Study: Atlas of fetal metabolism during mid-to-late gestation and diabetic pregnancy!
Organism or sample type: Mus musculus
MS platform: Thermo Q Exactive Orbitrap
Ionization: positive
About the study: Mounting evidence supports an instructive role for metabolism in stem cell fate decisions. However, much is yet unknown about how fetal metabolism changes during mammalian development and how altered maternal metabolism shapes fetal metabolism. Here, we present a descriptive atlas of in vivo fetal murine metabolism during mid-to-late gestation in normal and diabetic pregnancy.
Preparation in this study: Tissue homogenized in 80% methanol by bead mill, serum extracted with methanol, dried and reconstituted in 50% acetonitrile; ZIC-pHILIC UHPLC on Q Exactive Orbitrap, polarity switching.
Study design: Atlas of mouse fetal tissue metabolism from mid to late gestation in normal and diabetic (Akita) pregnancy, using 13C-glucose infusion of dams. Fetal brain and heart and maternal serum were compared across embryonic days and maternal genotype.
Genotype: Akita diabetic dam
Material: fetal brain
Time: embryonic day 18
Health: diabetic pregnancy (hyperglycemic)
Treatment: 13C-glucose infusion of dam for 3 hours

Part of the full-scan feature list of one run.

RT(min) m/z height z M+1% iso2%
22.86 287.2212 1.3e4 - - -
22.86 311.9442 1.3e4 - - -
22.86 292.2838 1.2e4 - - -
22.86 352.9709 1.0e4 - - -
22.86 127.1118 8.6e3 - - -
22.91 149.0232 1.8e5 1 9 -
22.91 290.2683 1.6e5 1 18 -
22.91 432.2372 1.4e5 1 28 -
22.91 278.2109 1.4e5 1 19 -
22.91 415.2106 9.8e4 1 28 -
22.91 295.2374 7.2e4 1 19 -
22.91 258.2422 4.3e4 - - -
22.91 346.9812 4.3e4 - - -
22.91 222.1486 4.0e4 - - -
22.91 212.1314 3.5e4 - - -
22.91 447.9130 3.4e4 - - -
22.91 288.2527 3.4e4 - - -
22.91 315.2524 3.4e4 - - -
22.91 332.2787 3.4e4 - - -
22.91 449.9106 3.3e4 - - -
22.91 375.9365 3.1e4 - - -
22.91 406.2216 3.1e4 - - -
22.91 430.8868 3.0e4 - - -
22.91 244.2266 3.0e4 - - -
22.91 318.2995 2.9e4 - - -
22.91 267.2061 2.7e4 - - -
22.91 432.8845 2.5e4 - - -
22.91 258.2059 2.5e4 - - -
22.91 300.2890 2.5e4 - - -
22.91 378.8998 2.3e4 - - -
22.91 353.2654 2.3e4 - - -
22.91 452.8803 2.3e4 - - -
22.91 293.2216 2.2e4 - - -
22.91 381.2966 2.2e4 - - -
22.91 445.9165 2.2e4 - - -
22.91 166.0861 2.0e4 - - -
22.91 211.1691 2.0e4 - - -
22.91 249.1848 1.8e4 - - -
22.91 313.1895 1.8e4 - - -
22.91 246.1958 1.8e4 - - -
22.91 316.2839 1.7e4 - - -
22.91 212.0331 1.7e4 - - -
22.91 316.1876 1.7e4 - - -
22.91 257.2215 1.6e4 - - -
22.91 232.1904 1.6e4 - - -
22.91 331.0015 1.5e4 - - -
22.91 310.2005 1.4e4 - - -
22.91 212.1114 1.4e4 - - -
22.91 294.2058 1.3e4 - - -
22.91 268.1900 1.3e4 - - -
22.91 348.3099 1.3e4 - - -
22.91 221.0167 1.2e4 - - -
22.91 193.1699 1.1e4 - - -
22.91 188.1644 1.1e4 - - -
22.91 225.1846 1.1e4 - - -
22.91 299.2574 1.1e4 - - -
22.91 408.3677 9.9e3 - - -
22.97 158.1538 1.0e5 - - -
22.97 238.1797 9.3e4 1 16 -
22.97 228.2319 6.7e4 - - -
22.97 212.0121 5.8e4 - - -
22.97 224.2005 5.8e4 - - -
22.97 205.0857 5.2e4 - - -
22.97 272.2579 4.9e4 - - -
22.97 212.1053 4.5e4 - - -
22.97 186.1851 3.8e4 - - -
22.97 200.1643 3.3e4 - - -
22.97 231.1159 3.3e4 - - -
22.97 212.1767 3.2e4 - - -
22.97 214.1798 2.7e4 - - -
22.97 330.2166 2.4e4 - - -
22.97 216.1955 2.3e4 - - -
22.97 370.2328 2.2e4 - - -
22.97 423.2481 2.2e4 - - -
22.97 370.9813 2.1e4 - - -
22.97 198.1851 2.1e4 - - -
22.97 161.0959 2.0e4 - - -
22.97 212.1083 2.0e4 - - -
22.97 162.1122 1.9e4 - - -
22.97 545.9979 1.9e4 - - -
22.97 262.2373 1.9e4 - - -
22.97 177.1271 1.9e4 - - -
22.97 373.9444 1.8e4 - - -
22.97 234.1849 1.8e4 - - -
22.97 353.2063 1.6e4 - - -
22.97 384.2202 1.6e4 - - -
22.97 230.2109 1.6e4 - - -
22.97 212.1158 1.6e4 - - -
22.97 376.3413 1.6e4 - - -
22.97 256.2265 1.5e4 - - -
22.97 222.1847 1.5e4 - - -
22.97 212.1732 1.5e4 - - -
22.97 219.0985 1.5e4 - - -
22.97 680.4792 1.4e4 - - -
22.97 255.2316 1.4e4 - - -
22.97 91.0547 1.3e4 - - -
22.97 328.2013 1.3e4 - - -
22.97 336.3252 1.3e4 - - -
22.97 286.2736 1.2e4 - - -
22.97 265.1906 1.1e4 - - -
22.97 170.1538 1.1e4 - - -
22.97 201.1848 1.1e4 - - -
22.97 241.2159 1.1e4 - - -
22.97 236.1640 1.0e4 - - -
22.97 242.2109 1.0e4 - - -
22.97 283.2626 9.2e3 - - -
22.97 388.2109 8.9e3 - - -
22.97 274.9309 8.9e3 - - -
22.97 127.0754 8.8e3 - - -
23.02 249.1957 1.5e5 1 16 6
23.02 256.2630 1.1e5 1 17 -
23.02 117.0700 1.0e5 - - -
23.02 250.1797 7.7e4 1 17 -
23.02 338.3409 7.3e4 1 21 -
23.02 212.1268 6.6e4 - - -
23.02 200.2007 5.4e4 - - -
23.02 172.1693 4.9e4 - - -
23.02 330.1692 4.5e4 - - -
23.02 210.1851 4.1e4 - - -
23.02 405.1987 3.8e4 - - -
23.02 220.1692 3.7e4 - - -
23.02 225.1957 2.6e4 - - -
23.02 214.2163 2.5e4 - - -
23.02 144.1382 2.3e4 - - -
23.02 242.2472 2.1e4 - - -
23.02 174.1487 2.0e4 - - -
23.02 251.1752 1.8e4 - - -
23.02 297.1592 1.8e4 - - -
23.02 226.1796 1.8e4 - - -
23.02 241.0854 1.7e4 - - -
23.02 156.1381 1.7e4 - - -
23.02 284.2943 1.7e4 - - -
23.02 261.1591 1.7e4 - - -
23.02 264.2066 1.5e4 - - -
23.02 335.1568 1.4e4 - - -
23.02 223.1801 1.4e4 - - -
23.02 230.1172 1.2e4 - - -
23.02 193.1585 1.2e4 - - -
23.02 194.1537 1.2e4 - - -
23.02 182.1174 1.2e4 - - -
23.02 146.1173 1.1e4 - - -
23.02 223.1687 1.1e4 - - -
23.02 147.0802 1.1e4 - - -
23.02 191.1547 1.0e4 - - -
23.02 445.1638 9.9e3 - - -
23.02 280.9832 7.8e3 - - -
23.08 169.1334 6.4e4 - - -
23.08 236.0732 6.1e4 - - -
23.08 188.9574 4.8e4 - - -
23.08 190.9571 4.5e4 - - -
23.08 236.2005 3.3e4 - - -
23.08 151.0864 3.3e4 - - -
23.08 180.1016 3.1e4 - - -
23.08 181.1332 2.7e4 - - -
23.08 400.8866 2.4e4 - - -
23.08 433.3559 2.0e4 - - -
23.08 313.9825 2.0e4 - - -
23.08 318.9381 2.0e4 - - -
23.08 219.0470 1.7e4 - - -
23.08 162.0912 1.6e4 - - -
23.08 226.1221 1.5e4 - - -
23.08 154.1224 1.4e4 - - -
23.08 119.0857 1.1e4 - - -
23.08 164.1068 9.7e3 - - -
23.08 166.1225 9.5e3 - - -
23.08 149.0964 8.6e3 - - -
23.14 220.1328 1.1e5 1 14 -
23.14 202.1225 1.0e5 - - -
23.14 195.1854 2.7e4 - - -
23.14 181.1697 2.5e4 - - -
23.14 391.9595 2.5e4 - - -
23.14 250.9873 1.9e4 - - -
23.14 147.0762 1.5e4 - - -
23.14 139.1228 1.4e4 - - -
23.14 125.1074 1.0e4 - - -
23.14 179.1177 9.8e3 - - -
23.20 158.0963 2.7e4 - - -
23.20 226.1588 2.0e4 - - -
23.20 132.0767 1.8e4 - - -
23.20 308.0902 1.2e4 - - -
23.20 195.1127 1.1e4 - - -
23.20 250.1906 7.9e3 - - -
23.20 212.0747 7.7e3 - - -
23.20 162.0704 5.4e3 - - -
23.26 122.0601 8.9e4 - - -
23.26 218.2110 7.8e4 - - -
23.26 184.1694 1.9e4 - - -
23.26 144.0806 1.8e4 - - -
23.26 614.5705 1.3e4 - - -
23.26 219.1488 1.1e4 - - -
23.26 184.0728 8.3e3 - - -
23.26 234.0905 6.1e3 - - -
23.26 147.0551 6.0e3 - - -
23.26 178.1516 5.7e3 - - -
23.31 138.0660 1.9e4 - - -
23.31 198.0550 1.0e4 - - -
23.37 469.9368 4.8e3 - - -
23.49 642.6014 6.6e3 - - -
23.49 305.2509 4.5e3 - - -
23.49 405.2211 3.9e3 - - -
23.61 298.3460 5.9e3 - - -
23.61 151.0323 5.7e3 - - -
23.61 193.1700 5.6e3 - - -
23.66 270.3146 7.0e3 - - -
23.66 213.1954 4.7e3 - - -
23.66 361.2112 3.6e3 - - -
23.72 242.2835 2.3e4 - - -
23.72 142.0262 4.4e3 - - -
23.78 178.9859 2.8e4 - - -
23.78 295.9720 8.3e3 - - -
23.78 148.0965 3.7e3 - - -
23.84 518.8991 4.2e3 - - -
23.90 193.0016 4.0e4 - - -
23.90 214.2524 1.7e4 - - -
23.90 194.9970 1.6e4 - - -
23.90 180.9814 1.1e4 - - -
23.90 181.9968 6.4e3 - - -
23.90 194.1538 4.5e3 - - -
23.90 500.8884 4.3e3 - - -
23.96 196.0125 7.5e3 - - -
23.96 210.0280 6.0e3 - - -
23.96 149.1367 5.6e3 - - -
23.96 191.1925 5.5e3 - - -
23.96 495.9332 4.7e3 - - -
23.96 226.0974 4.2e3 - - -
23.96 265.1654 3.7e3 - - -
24.02 157.1334 4.5e3 - - -
24.08 169.0016 7.3e3 - - -
24.08 149.1653 6.8e3 - - -
24.08 164.9703 6.3e3 - - -
24.08 191.2337 6.2e3 - - -
24.08 244.2628 5.0e3 - - -
24.14 175.1328 5.3e3 - - -
24.20 140.0704 3.5e3 - - -
24.26 214.9832 6.3e3 - - -
24.26 196.1177 4.5e3 - - -
24.26 513.9437 4.4e3 - - -
24.26 202.9632 4.2e3 - - -
24.26 234.0907 4.1e3 - - -
24.26 191.1729 3.7e3 - - -
24.32 408.3674 3.8e3 - - -
24.38 195.1379 3.9e3 - - -
24.44 222.1693 4.5e3 - - -
24.44 191.1351 4.4e3 - - -
24.44 199.1326 4.3e3 - - -
24.50 223.1686 4.7e3 - - -
24.50 526.4300 4.3e3 - - -
24.50 242.1746 3.7e3 - - -
24.56 207.0173 5.6e3 - - -
24.62 219.1949 5.2e3 - - -
24.62 299.2574 5.2e3 - - -
24.62 306.2992 4.1e3 - - -
24.62 89.0714 3.9e3 - - -
24.68 247.2260 4.4e3 - - -
24.68 191.2341 4.2e3 - - -
24.68 371.3148 3.8e3 - - -
24.80 258.2785 5.9e3 - - -
24.80 245.2103 3.9e3 - - -
24.80 239.2365 3.6e3 - - -
24.86 220.1771 5.1e3 - - -
24.92 212.1782 2.2e4 - - -
24.92 138.0912 4.8e3 - - -
24.92 191.1931 4.6e3 - - -
24.92 149.1654 4.2e3 - - -
24.92 251.1999 3.9e3 - - -
24.98 215.1573 5.1e3 - - -
24.98 201.1482 5.0e3 - - -
24.98 211.1437 4.6e3 - - -
24.98 191.1353 4.5e3 - - -
24.98 324.1434 4.5e3 - - -
24.98 241.2158 4.0e3 - - -
24.98 205.1080 4.0e3 - - -
24.98 268.1033 3.6e3 - - -
25.04 265.1658 4.6e3 - - -
25.04 241.1442 4.4e3 - - -
25.04 230.1173 4.2e3 - - -
25.10 222.1693 3.9e3 - - -
25.16 239.1484 6.2e3 - - -
25.21 212.0148 1.8e4 - - -
25.21 171.0881 9.7e3 - - -
25.21 279.0926 5.4e3 - - -
25.21 268.1536 4.3e3 - - -
25.27 230.2474 6.2e4 1 14 -
25.27 212.0621 2.8e4 - - -
25.27 191.0926 4.1e3 - - -
25.27 188.0915 4.0e3 - - -
25.27 167.0814 3.7e3 - - -
25.33 304.2991 1.2e4 - - -
25.33 179.1177 4.9e3 - - -
25.33 194.1535 4.7e3 - - -
25.33 101.0600 4.3e3 - - -
25.33 170.0811 3.7e3 - - -
25.39 243.1948 4.2e3 - - -
25.39 140.0704 4.0e3 - - -
25.51 212.1757 2.6e4 - - -
25.51 212.0541 1.2e4 - - -
25.51 452.3932 4.3e3 - - -
25.57 212.0514 8.8e3 - - -
25.57 171.1059 5.2e3 - - -
25.57 343.2047 4.9e3 - - -
25.57 265.1658 4.2e3 - - -
25.62 209.0598 4.3e3 - - -
25.62 89.0602 4.2e3 - - -
25.62 195.1378 3.9e3 - - -
25.62 230.2106 3.7e3 - - -
25.74 224.0911 4.2e3 - - -
25.74 159.1572 4.2e3 - - -
25.74 251.1999 3.7e3 - - -
25.80 202.2162 2.5e4 - - -
25.86 212.0125 2.5e4 - - -
25.86 171.1202 7.4e3 - - -
25.86 212.1160 7.2e3 - - -
25.86 171.0533 6.9e3 - - -
25.86 122.0965 4.4e3 - - -
25.92 228.2681 6.7e3 - - -
25.92 247.2262 4.5e3 - - -
25.92 242.1746 4.5e3 - - -
25.98 468.3881 4.5e3 - - -
25.98 191.1929 4.1e3 - - -
25.98 104.0824 4.1e3 - - -
25.98 408.3674 3.8e3 - - -
26.03 268.1032 4.6e3 - - -
26.03 149.1371 4.3e3 - - -
26.03 138.0912 4.0e3 - - -
26.09 212.1052 2.4e4 - - -
26.09 177.0855 5.5e3 - - -
26.09 214.2525 4.9e3 - - -
26.09 140.0703 4.3e3 - - -
26.09 246.1696 3.7e3 - - -
26.15 222.1691 4.2e3 - - -
26.15 538.0117 4.0e3 - - -
26.21 196.1176 4.2e3 - - -
26.27 200.2369 7.6e3 - - -
26.27 214.2163 5.8e3 - - -
26.27 371.3148 5.0e3 - - -
26.27 159.0649 4.9e3 - - -
26.27 218.1019 4.5e3 - - -
26.27 226.0974 4.1e3 - - -
26.27 388.3411 4.1e3 - - -
26.27 319.1654 4.0e3 - - -
26.27 127.0753 3.9e3 - - -
26.27 159.1015 3.8e3 - - -
26.32 171.0874 8.4e3 - - -
26.32 213.1955 7.0e3 - - -
26.32 229.1263 4.4e3 - - -
26.38 251.1270 5.1e3 - - -
26.38 245.2104 3.9e3 - - -
26.44 158.1901 3.0e4 - - -
26.44 174.1850 6.4e3 - - -
26.44 148.0966 4.6e3 - - -
26.44 309.1801 4.1e3 - - -
26.50 212.0112 2.5e4 - - -
26.50 324.1433 5.4e3 - - -
26.50 288.1950 3.8e3 - - -
26.56 305.2510 4.3e3 - - -
26.56 237.1850 3.8e3 - - -
26.62 186.2214 3.5e4 1 13 -
26.62 171.1043 5.4e3 - - -
26.62 89.0714 4.0e3 - - -
26.68 212.0599 3.3e4 - - -
26.68 198.1487 4.9e3 - - -
26.68 257.2215 4.3e3 - - -
26.68 159.1571 4.0e3 - - -
26.68 199.0964 3.7e3 - - -
26.74 212.0715 1.1e4 - - -
26.74 214.9832 4.6e3 - - -
26.74 410.1830 4.0e3 - - -
26.85 193.1585 3.4e3 - - -
26.91 212.0749 7.2e3 - - -
26.91 210.1852 4.6e3 - - -
26.91 161.0959 4.0e3 - - -
26.97 215.1021 3.9e3 - - -
27.03 212.1190 7.5e3 - - -
27.03 241.2158 4.3e3 - - -
27.03 452.3936 4.2e3 - - -
27.03 194.1289 4.2e3 - - -
27.08 212.0536 1.4e4 - - -
27.08 405.2214 5.6e3 - - -
27.14 212.1368 1.0e4 - - -
27.14 175.1327 4.9e3 - - -
27.14 433.0413 4.2e3 - - -
27.14 119.0856 4.2e3 - - -
27.14 199.1327 4.1e3 - - -
27.20 212.1282 3.9e4 - - -
27.20 171.1201 7.8e3 - - -
27.26 212.0598 3.9e4 - - -
27.26 129.0658 5.1e3 - - -
27.26 201.1481 4.7e3 - - -
27.26 243.1949 4.6e3 - - -
27.26 316.2838 3.8e3 - - -
27.32 212.1735 1.8e4 - - -
27.32 380.3357 4.2e3 - - -
27.37 410.1824 3.8e3 - - -
27.43 138.0912 4.6e3 - - -
27.43 226.0976 4.1e3 - - -
27.49 216.2319 5.4e3 - - -
27.60 382.0396 4.4e3 - - -
